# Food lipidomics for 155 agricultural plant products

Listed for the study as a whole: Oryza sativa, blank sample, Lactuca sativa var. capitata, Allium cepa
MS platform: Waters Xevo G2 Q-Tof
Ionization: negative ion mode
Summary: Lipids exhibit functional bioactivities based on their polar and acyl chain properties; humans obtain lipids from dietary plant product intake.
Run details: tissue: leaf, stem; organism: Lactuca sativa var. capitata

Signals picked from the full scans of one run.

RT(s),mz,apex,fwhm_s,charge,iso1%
3,134.865,4.4e2,1,-,-
3,299.005,2.3e2,1,-,-
4,136.861,1.9e2,3,-,-
5,187.859,4.4e2,2,-,-
5,142.882,3.2e2,1,-,-
5,253.001,2.1e2,2,-,-
5,122.894,1.9e2,2,-,-
5,295.042,1.4e2,3,-,-
5,132.863,4.1e2,1,-,-
5,144.883,3.2e2,2,-,-
5,109.038,5.0e2,1,-,-
5,182.925,4.1e2,4,-,-
5,210.898,2.5e2,2,-,-
6,164.838,1.5e2,2,-,-
6,324.716,1.4e2,2,-,-
6,278.739,1.8e2,2,-,-
6,162.980,1.5e2,2,-,-
6,212.954,1.4e2,4,-,-
7,143.861,3.6e2,2,-,-
7,137.008,2.8e2,5,-,-
7,136.864,2.5e2,2,-,-
7,106.042,2.1e2,1,-,-
8,189.864,2.0e2,1,-,-
8,299.001,1.9e2,3,-,-
8,168.907,1.5e2,2,-,-
8,190.925,3.2e2,2,-,-
8,102.948,1.5e2,2,-,-
8,160.847,3.1e2,2,-,-
8,182.956,1.9e2,2,-,-
8,182.921,4.1e2,1,-,-
9,256.950,2.4e2,2,-,-
9,214.881,2.1e2,2,-,-
9,166.907,2.0e2,2,-,-
9,130.042,1.6e2,1,-,-
10,189.861,3.1e2,1,-,-
10,162.840,4.4e2,5,-,-
10,341.044,2.7e2,2,-,-
10,324.717,2.7e2,2,-,-
10,109.044,2.7e2,1,-,-
10,256.956,2.6e2,2,-,-
10,102.944,2.4e2,1,-,-
10,146.941,2.7e2,1,-,-
10,219.846,2.6e2,1,-,-
10,137.010,2.6e2,2,-,-
11,182.918,4.5e2,2,-,-
11,184.918,4.1e2,2,-,-
11,162.984,1.5e2,2,-,-
11,170.875,1.8e2,2,-,-
12,168.885,4.4e2,1,-,-
12,252.999,2.1e2,2,-,-
12,136.865,2.1e2,3,-,-
12,276.741,1.9e2,2,-,-
12,322.715,2.4e2,6,-,-
12,221.844,1.3e2,2,-,-
12,178.979,4.3e2,1,-,-
12,142.881,2.3e2,3,-,-
12,214.878,1.8e2,3,-,-
12,160.841,4.9e2,4,-,-
13,141.868,2.8e2,2,-,-
13,143.863,2.6e2,1,-,-
13,184.948,1.4e2,2,-,-
13,142.887,3.6e2,2,-,-
13,178.975,3.0e2,1,-,-
14,144.881,2.1e2,3,-,-
14,146.933,1.3e2,5,-,-
15,242.049,5.5e2,5,-,-
15,149.050,4.6e2,5,-,-
15,125.022,3.4e2,4,-,-
15,162.938,5.0e2,5,-,-
15,246.012,1.7e2,5,-,-
15,549.166,1.5e2,3,-,-
17,111.011,2.8e2,4,-,-
17,114.999,2.8e2,3,-,-
17,246.074,2.4e2,4,-,-
17,369.111,1.8e2,5,-,-
17,128.035,3.8e2,4,-,-
17,213.048,2.9e2,4,-,-
17,144.007,2.6e2,2,-,-
18,164.073,3.0e2,5,-,-
18,111.003,2.2e2,3,-,-
18,130.086,3.7e2,2,-,-
18,242.055,3.3e2,2,-,-
19,217.033,3.2e2,1,-,-
19,313.115,3.2e2,4,-,-
19,151.041,1.4e2,2,-,-
19,249.020,1.8e2,2,-,-
20,117.017,5.0e2,3,-,-
20,132.868,4.1e2,2,-,-
20,383.073,1.5e2,4,-,-
20,327.218,2.4e2,3,-,-
21,109.039,5.0e2,6,-,-
21,252.994,2.4e2,3,-,-
21,447.091,2.2e2,3,-,-
21,180.974,1.4e2,2,-,-
21,206.974,5.4e2,3,-,-
21,581.166,4.5e2,1,-,-
21,134.866,4.4e2,3,-,-
22,142.881,1.7e2,2,-,-
22,102.950,1.4e2,1,-,-
22,134.035,1.5e2,3,-,-
23,162.842,3.9e2,2,-,-
23,144.880,3.3e2,2,-,-
23,242.171,3.0e2,2,-,-
23,162.982,2.8e2,2,-,-
23,322.717,2.3e2,2,-,-
23,168.886,1.9e2,4,-,-
23,329.241,1.5e2,3,-,-
23,278.744,1.5e2,2,-,-
23,141.867,2.8e2,2,-,-
24,320.717,2.7e2,3,-,-
24,341.049,2.0e2,1,-,-
24,134.990,1.8e2,1,-,-
24,212.898,1.5e2,2,-,-
24,123.055,1.5e2,1,-,-
25,102.947,2.4e2,1,-,-
25,136.859,2.8e2,2,-,-
25,234.764,2.4e2,3,-,-
25,256.952,2.1e2,4,-,-
25,278.740,4.2e2,1,-,-
25,203.939,1.9e2,2,-,-
25,180.838,4.3e2,1,-,-
26,170.874,3.2e2,2,-,-
26,160.841,2.8e2,1,-,-
26,205.933,1.6e2,2,-,-
26,166.911,1.5e2,2,-,-
26,463.095,1.3e2,2,-,-
26,322.720,3.2e2,3,-,-
26,324.715,1.8e2,1,-,-
26,189.862,2.7e2,1,-,-
27,144.883,2.2e2,3,-,-
27,184.923,1.7e2,2,-,-
27,146.941,2.7e2,4,-,-
27,324.722,1.3e2,3,-,-
27,141.869,3.0e2,4,-,-
27,219.845,2.3e2,3,-,-
27,327.217,1.6e2,3,-,-
28,102.945,1.6e2,2,-,-
28,106.040,1.5e2,1,-,-
28,160.842,4.1e2,5,-,-
28,295.046,3.2e2,2,-,-
28,189.857,2.8e2,1,-,-
28,182.954,2.1e2,1,-,-
28,274.740,2.5e2,2,-,-
28,102.949,1.9e2,3,-,-
28,252.999,1.9e2,3,-,-
28,142.884,1.5e2,2,-,-
29,322.708,2.0e2,2,-,-
29,146.938,2.0e2,2,-,-
29,162.840,4.0e2,3,-,-
29,278.738,2.6e2,3,-,-
29,329.235,2.2e2,2,-,-
29,256.953,2.0e2,1,-,-
30,341.052,1.4e2,2,-,-
30,168.886,2.0e2,2,-,-
31,134.988,1.6e2,2,-,-
31,109.044,2.6e2,1,-,-
31,189.859,2.5e2,1,-,-
31,106.042,1.3e2,3,-,-
31,143.869,2.1e2,2,-,-
31,123.056,1.6e2,1,-,-
31,221.845,2.0e2,1,-,-
32,178.981,4.2e2,2,-,-
32,239.068,2.0e2,3,-,-
32,170.882,1.5e2,2,-,-
32,341.048,3.6e2,2,-,-
32,239.062,2.0e2,4,-,-
32,182.955,1.9e2,4,-,-
33,219.847,2.5e2,2,-,-
33,203.936,1.7e2,1,-,-
33,189.855,3.2e2,3,-,-
33,134.863,3.8e2,2,-,-
33,210.897,2.0e2,4,-,-
33,178.974,5.0e2,3,-,-
33,109.040,4.7e2,4,-,-
33,184.919,1.4e2,2,-,-
34,143.866,1.4e2,3,-,-
34,178.979,4.3e2,2,-,-
34,144.877,1.9e2,3,-,-
34,160.843,4.1e2,3,-,-
34,184.951,2.4e2,2,-,-
34,214.879,2.2e2,4,-,-
35,182.920,4.8e2,5,-,-
36,206.975,4.4e2,3,-,-
36,162.983,1.6e2,2,-,-
36,146.938,2.0e2,2,-,-
36,123.055,1.3e2,1,-,-
37,141.872,2.4e2,3,-,-
37,134.865,5.1e2,6,-,-
37,168.892,2.0e2,3,-,-
37,142.882,1.6e2,6,-,-
37,126.882,2.0e2,2,-,-
37,136.866,1.9e2,3,-,-
38,180.917,3.7e2,2,-,-
38,170.874,2.3e2,3,-,-
38,137.010,2.7e2,4,-,-
38,184.921,1.8e2,1,-,-
38,160.843,4.2e2,3,-,-
38,184.953,1.6e2,2,-,-
39,102.945,2.5e2,1,-,-
39,189.858,3.4e2,2,-,-
39,322.713,2.8e2,4,-,-
39,253.003,2.1e2,1,-,-
39,256.955,2.2e2,4,-,-
40,341.045,2.7e2,2,-,-
40,164.834,2.0e2,2,-,-
40,205.935,1.8e2,2,-,-
40,168.890,3.0e2,1,-,-
40,144.881,2.0e2,3,-,-
40,295.045,1.4e2,3,-,-
40,146.942,1.3e2,2,-,-
40,182.921,3.2e2,3,-,-
41,182.955,2.3e2,3,-,-
41,148.050,2.9e2,2,-,-
41,214.881,2.6e2,3,-,-
41,180.973,1.7e2,3,-,-
42,160.840,3.5e2,4,-,-
42,320.719,3.2e2,4,-,-
42,143.869,2.7e2,2,-,-
42,293.176,3.9e2,3,-,-
42,180.923,4.4e2,3,-,-
42,146.936,2.1e2,3,-,-
42,210.901,1.8e2,3,-,-
42,293.186,1.4e2,2,-,-
43,295.037,2.7e2,2,-,-
43,144.883,1.4e2,2,-,-
43,122.894,2.2e2,2,-,-
43,309.206,1.8e2,2,-,-
43,189.859,3.8e2,4,-,-
43,141.869,3.1e2,2,-,-
43,341.055,2.1e2,1,-,-
44,102.948,3.0e2,2,-,-
44,178.977,2.9e2,3,-,-
44,322.721,2.5e2,2,-,-
44,123.056,1.9e2,2,-,-
44,219.847,2.5e2,3,-,-
44,167.878,1.4e2,2,-,-
45,341.048,4.8e2,2,-,-
45,162.838,4.8e2,3,-,-
45,182.953,3.1e2,1,-,-
45,320.715,2.6e2,3,-,-
45,276.737,1.7e2,2,-,-
45,184.917,2.4e2,2,-,-
46,293.181,2.1e2,2,-,-
46,162.983,1.9e2,1,-,-
46,143.868,2.2e2,2,-,-
47,178.982,2.5e2,3,-,-
47,109.041,5.6e2,3,-,-
48,295.050,3.1e2,1,-,-
48,164.834,1.7e2,3,-,-
48,206.974,5.0e2,6,-,-
48,189.859,4.2e2,4,-,-
48,170.875,3.0e2,2,-,-
48,256.955,2.7e2,3,-,-
48,146.939,2.1e2,1,-,-
48,150.916,1.4e2,2,-,-
48,168.887,5.0e2,2,-,-
49,132.867,3.1e2,4,-,-
49,102.949,1.5e2,1,-,-
49,162.841,3.1e2,4,-,-
50,160.845,3.9e2,2,-,-
50,109.038,4.2e2,3,-,-
50,278.736,1.4e2,2,-,-
50,141.868,4.3e2,1,-,-
50,184.952,3.0e2,1,-,-
50,170.879,1.8e2,1,-,-
50,122.037,1.3e2,1,-,-
50,214.881,1.9e2,3,-,-
51,184.921,1.3e2,1,-,-
51,182.921,3.7e2,5,-,-
51,136.860,2.3e2,1,-,-
51,143.864,2.3e2,1,-,-
51,134.864,5.3e2,3,-,-
51,132.870,3.5e2,2,-,-
52,210.953,4.4e2,3,-,-
52,123.057,2.2e2,4,-,-
52,142.880,2.0e2,2,-,-
53,206.970,3.8e2,2,-,-
53,341.052,2.6e2,3,-,-
53,146.938,2.0e2,1,-,-
53,318.718,2.1e2,2,-,-
53,162.981,1.9e2,4,-,-
53,256.957,2.5e2,1,-,-
53,239.065,1.8e2,2,-,-
54,162.838,3.8e2,4,-,-
54,299.005,2.1e2,2,-,-
54,166.910,1.4e2,2,-,-
54,160.843,5.1e2,3,-,-
54,322.716,3.0e2,3,-,-
54,102.951,2.2e2,3,-,-
54,212.891,2.1e2,1,-,-
54,182.837,1.5e2,3,-,-
55,137.008,1.6e2,2,-,-
55,341.055,3.9e2,2,-,-
55,144.881,2.2e2,3,-,-
56,189.861,3.7e2,2,-,-
56,182.922,5.3e2,2,-,-
56,168.888,3.4e2,3,-,-
56,146.940,2.5e2,3,-,-
56,180.922,5.0e2,3,-,-
56,320.716,3.0e2,3,-,-
56,203.939,1.5e2,2,-,-
56,197.891,1.5e2,1,-,-
56,265.146,2.5e2,2,-,-
56,291.195,2.1e2,2,-,-
56,170.881,2.0e2,2,-,-
56,126.885,1.4e2,2,-,-
57,189.856,4.4e2,1,-,-
57,178.976,2.2e2,2,-,-
57,256.950,1.9e2,2,-,-
57,295.043,2.1e2,2,-,-
57,206.973,5.0e2,2,-,-
57,180.840,4.5e2,2,-,-
57,324.718,2.2e2,2,-,-
57,142.883,1.3e2,1,-,-
58,162.840,4.6e2,5,-,-
58,341.055,2.2e2,2,-,-
58,132.867,4.8e2,2,-,-
58,106.042,1.4e2,2,-,-
58,143.865,2.4e2,2,-,-
59,322.719,3.3e2,1,-,-
59,189.860,3.5e2,3,-,-
59,182.956,1.5e2,2,-,-
60,219.847,2.2e2,2,-,-
60,146.939,1.7e2,2,-,-
60,178.979,3.6e2,2,-,-
60,132.872,2.1e2,1,-,-
60,210.953,4.4e2,2,-,-
60,322.709,1.8e2,2,-,-
61,109.040,4.4e2,4,-,-
61,143.869,1.8e2,2,-,-
62,210.944,4.5e2,1,-,-
62,137.010,2.9e2,2,-,-
62,341.051,2.4e2,2,-,-
62,144.882,1.8e2,4,-,-
62,164.837,1.7e2,1,-,-
62,320.718,3.1e2,4,-,-
62,214.882,2.0e2,4,-,-
63,214.876,3.4e2,2,-,-
63,168.908,1.3e2,3,-,-
63,189.856,3.6e2,3,-,-
64,102.949,1.9e2,5,-,-
64,162.982,1.4e2,3,-,-
64,206.974,5.4e2,2,-,-
65,180.919,5.2e2,1,-,-
65,168.883,5.1e2,2,-,-
65,137.012,2.5e2,1,-,-
65,146.939,2.6e2,3,-,-
65,256.959,2.4e2,4,-,-
65,141.871,2.3e2,1,-,-
65,134.988,1.4e2,2,-,-
65,160.842,4.2e2,7,-,-
65,109.037,2.4e2,2,-,-
65,184.917,1.8e2,3,-,-
65,120.058,1.4e2,2,-,-
66,180.923,5.0e2,3,-,-
66,182.924,3.1e2,3,-,-
66,107.025,1.4e2,2,-,-
66,142.876,1.4e2,2,-,-
66,134.869,3.3e2,4,-,-
66,102.947,1.8e2,2,-,-
66,189.860,4.4e2,3,-,-
66,178.979,2.7e2,4,-,-
67,142.882,1.3e2,2,-,-
67,295.043,2.0e2,3,-,-
67,190.932,1.9e2,1,-,-
67,187.859,4.2e2,1,-,-
67,206.972,3.8e2,4,-,-
67,102.950,2.0e2,1,-,-
67,322.714,3.4e2,8,-,-
67,298.998,2.0e2,2,-,-
67,123.903,1.7e2,2,-,-
68,162.842,4.2e2,4,-,-
68,134.865,3.9e2,4,-,-
68,146.938,3.2e2,4,-,-
68,324.716,2.0e2,2,-,-
68,261.892,1.6e2,3,-,-
68,253.003,2.9e2,2,-,-
68,144.884,2.5e2,3,-,-
68,168.888,2.5e2,3,-,-
69,143.866,2.0e2,2,-,-
69,141.866,3.0e2,2,-,-
70,170.889,1.9e2,3,-,-
70,295.036,2.0e2,1,-,-
70,125.870,1.4e2,2,-,-
71,162.838,3.7e2,1,-,-
71,219.848,2.7e2,4,-,-
71,182.923,4.8e2,1,-,-
71,141.866,4.4e2,1,-,-
71,252.998,3.0e2,2,-,-
71,137.015,1.4e2,2,-,-
72,214.885,2.0e2,2,-,-
72,146.940,2.8e2,2,-,-
72,341.048,2.5e2,4,-,-
72,324.716,2.1e2,1,-,-
72,189.857,4.4e2,4,-,-
72,143.864,1.8e2,1,-,-
73,106.043,2.0e2,5,-,-
73,318.721,1.3e2,2,-,-
73,295.043,2.3e2,2,-,-
73,256.954,1.8e2,1,-,-
